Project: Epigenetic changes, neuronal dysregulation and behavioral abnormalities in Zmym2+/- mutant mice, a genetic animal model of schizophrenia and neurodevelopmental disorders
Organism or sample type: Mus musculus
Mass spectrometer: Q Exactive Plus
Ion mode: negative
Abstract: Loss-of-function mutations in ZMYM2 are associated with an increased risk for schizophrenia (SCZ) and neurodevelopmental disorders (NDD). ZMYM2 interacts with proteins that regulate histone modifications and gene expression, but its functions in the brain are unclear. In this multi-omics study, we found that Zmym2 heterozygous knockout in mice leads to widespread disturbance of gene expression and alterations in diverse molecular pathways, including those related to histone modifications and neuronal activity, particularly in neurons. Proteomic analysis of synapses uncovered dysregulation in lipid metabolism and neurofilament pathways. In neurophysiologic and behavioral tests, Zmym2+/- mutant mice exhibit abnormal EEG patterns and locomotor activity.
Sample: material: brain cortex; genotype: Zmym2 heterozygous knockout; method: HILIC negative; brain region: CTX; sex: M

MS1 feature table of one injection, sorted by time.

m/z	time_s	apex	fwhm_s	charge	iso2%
209.969	214	1.3e5	2	-	-
158.082	214	1.1e5	4	-	-
76.970	214	8.3e5	7	-	-
115.077	214	4.0e5	5	-	-
148.044	214	1.8e5	3	-	-
245.067	214	1.6e5	5	-	-
407.282	214	2.1e5	25	-	-
271.988	214	1.5e5	3	-	-
264.109	214	1.3e5	5	-	-
136.937	214	1.1e5	6	-	-
190.055	214	9.4e5	4	1	-
95.997	214	2.6e5	7	-	-
600.324	214	2.4e5	4	-	-
142.051	214	1.6e5	4	-	-
126.012	215	3.5e5	1	-	-
418.001	215	2.5e5	3	-	-
206.011	215	1.9e5	10	-	-
182.046	215	1.7e5	4	-	-
139.985	215	1.4e6	4	-	-
169.018	215	6.2e5	4	1	-
127.051	215	3.8e5	2	-	-
564.999	215	1.2e5	2	-	-
126.987	215	4.7e5	2	-	-
99.009	215	1.7e5	4	-	-
141.980	215	1.3e5	4	-	-
74.025	215	5.4e5	1	-	-
96.976	215	1.1e5	6	-	-
599.321	216	7.6e5	4	-	-
133.014	216	1.7e5	4	-	-
97.988	216	6.5e5	2	-	-
453.928	216	1.4e5	4	-	-
597.306	216	1.3e5	3	-	-
106.981	216	6.9e5	2	-	-
188.093	216	1.2e5	4	-	-
165.056	216	1.1e5	4	-	-
105.019	216	1.1e5	5	-	-
94.981	216	1.3e6	7	-	-
188.057	216	1.6e5	3	-	-
75.009	216	1.3e5	4	-	-
123.992	217	1.3e6	5	-	-
619.291	217	6.5e5	5	1	9
119.054	217	1.6e5	5	-	-
253.050	217	1.4e5	3	-	-
73.030	217	3.1e5	9	-	-
228.052	217	4.5e5	5	-	-
571.290	217	2.6e5	4	-	-
131.035	217	1.7e5	5	-	-
97.988	218	5.7e5	7	-	-
353.234	218	2.3e5	11	-	-
572.293	218	1.2e5	2	-	-
106.981	219	1.2e6	2	-	-
124.001	219	1.1e6	3	-	-
130.087	219	3.1e5	31	-	-
176.039	219	1.8e5	6	-	-
80.957	219	1.7e5	6	-	-
124.015	219	7.4e5	4	-	-
123.672	219	2.5e5	5	-	-
136.008	219	1.5e5	4	-	-
93.973	219	1.1e5	2	-	-
396.019	219	1.1e5	6	-	-
749.085	219	4.6e5	4	-	-
72.009	219	1.6e5	6	-	-
73.125	220	1.5e5	7	-	-
374.037	220	6.2e5	3	-	-
626.065	220	1.6e5	3	-	-
93.973	220	1.2e5	1	-	-
251.026	220	1.2e5	3	-	-
81.953	220	1.1e6	6	-	-
251.018	220	8.0e5	3	-	-
73.125	220	1.6e5	2	-	-
125.866	220	1.2e5	4	-	-
624.069	221	5.2e5	4	-	-
137.025	221	1.6e5	7	-	-
286.978	221	1.6e5	8	-	-
128.008	221	1.5e5	4	-	-
80.965	221	5.3e5	6	-	-
250.026	221	5.1e5	3	-	-
93.035	221	1.3e5	3	-	-
98.025	221	3.0e5	3	-	-
133.051	222	3.5e5	9	-	-
73.029	222	3.5e5	7	-	-
190.036	222	1.8e5	4	-	-
78.919	222	4.5e5	3	-	-
521.033	222	1.8e5	7	-	-
130.051	223	7.8e5	2	-	-
396.019	223	1.3e5	3	-	-
303.233	223	1.2e5	6	-	-
123.992	223	1.4e6	5	-	-
292.059	223	1.0e6	5	-	-
98.025	223	4.1e5	5	-	-
107.025	223	3.3e5	3	-	-
86.025	223	3.3e5	5	-	-
124.053	223	1.8e5	2	-	-
72.993	223	1.7e5	3	-	-
407.282	223	1.2e5	4	-	-
184.025	223	1.1e5	3	-	-
146.059	223	7.8e5	5	-	-
131.083	223	5.8e5	8	-	-
80.917	223	4.9e5	3	-	-
99.056	223	3.5e5	6	-	-
173.046	223	1.9e5	4	-	-
119.017	223	1.5e5	4	-	-
396.128	223	1.1e5	2	-	-
84.046	224	1.1e6	5	-	-
313.113	224	7.3e5	3	-	-
227.065	224	4.2e5	4	-	-
82.030	224	3.8e5	6	-	-
97.041	224	2.8e5	4	-	-
114.056	224	2.0e5	4	-	-
174.089	224	1.8e5	6	-	-
200.003	224	1.7e5	4	-	-
375.951	224	3.5e5	3	-	-
293.062	224	1.2e5	2	-	-
181.029	224	7.9e5	4	-	-
309.113	224	5.9e5	4	-	-
418.001	224	3.2e5	3	-	-
142.039	224	1.9e5	4	-	-
453.928	224	1.5e5	4	-	-
159.067	224	1.4e5	3	-	-
149.995	224	1.3e5	4	-	-
272.008	224	1.2e5	4	-	-
183.018	224	1.2e5	6	-	-
130.051	224	1.1e6	2	1	-
163.040	224	4.3e5	4	-	-
147.030	224	1.1e5	3	-	-
447.130	225	3.1e5	3	-	-
564.999	225	1.5e5	3	-	-
543.015	225	1.3e5	2	-	-
205.018	225	1.6e5	2	-	-
145.068	225	4.6e5	3	-	-
97.988	225	4.4e5	3	-	-
273.000	225	2.6e5	8	-	-
257.076	225	2.5e5	3	-	-
155.947	225	1.4e5	6	-	-
203.021	225	5.7e5	2	-	-
208.985	226	5.3e5	3	-	-
199.038	226	3.0e5	4	-	-
182.997	226	1.7e5	7	-	-
370.870	226	1.2e5	2	-	-
485.132	226	1.2e5	4	-	-
230.040	226	1.1e5	3	-	-
292.892	226	6.2e5	2	-	-
183.963	226	3.9e5	4	-	-
246.941	226	3.1e5	2	-	-
389.169	226	2.3e5	3	-	-
189.004	226	1.5e5	4	-	-
469.112	226	1.1e5	2	-	-
233.925	226	8.7e5	2	1	11
310.903	226	6.3e5	2	-	-
288.909	226	4.6e5	2	-	-
268.902	226	4.0e5	2	-	-
252.066	226	2.8e5	4	-	-
108.013	226	1.5e5	4	-	-
287.912	226	1.3e5	4	-	-
293.891	226	1.2e5	2	-	-
286.912	226	9.3e5	2	-	-
234.922	226	6.1e5	2	-	-
181.966	227	1.2e6	4	-	-
210.932	227	9.9e5	8	-	-
332.147	227	1.5e5	4	-	-
74.025	227	8.9e5	2	-	-
247.014	227	1.6e5	6	-	-
129.019	227	1.6e5	2	-	-
154.018	227	1.5e5	1	-	-
199.073	227	1.4e5	3	-	-
290.089	227	1.3e5	3	-	-
270.976	227	4.1e5	2	-	-
217.120	227	3.7e5	3	-	-
250.094	227	3.6e5	2	-	-
209.934	227	2.5e5	10	-	-
257.819	227	2.1e5	2	-	-
255.823	227	1.9e5	1	-	-
163.025	227	1.8e5	4	-	-
380.147	227	1.8e5	3	-	-
219.846	227	1.7e5	2	-	-
119.947	227	1.7e5	3	-	-
387.240	227	1.4e5	5	-	-
155.002	227	1.1e5	9	-	-
222.016	228	1.1e6	4	-	-
94.925	228	8.9e5	3	-	-
267.074	228	7.7e5	7	1	-
154.062	228	4.8e5	7	-	-
313.006	228	4.2e5	2	-	-
223.017	228	3.8e5	4	-	-
164.039	228	3.2e5	6	-	-
135.030	228	2.7e5	5	-	-
171.028	228	2.7e5	6	-	-
244.130	228	2.6e5	2	-	-
187.109	228	1.8e5	8	-	-
97.965	228	1.3e5	2	-	-
364.913	228	1.2e5	5	-	-
223.009	228	5.9e5	4	-	-
254.034	228	4.5e5	6	-	-
211.932	228	1.2e5	3	-	-
172.992	228	1.1e5	9	-	-
201.038	228	7.0e5	5	1	-
376.968	228	1.3e5	5	-	-
187.018	228	1.2e5	4	-	-
195.811	229	9.8e5	6	-	-
72.943	229	6.6e5	2	-	-
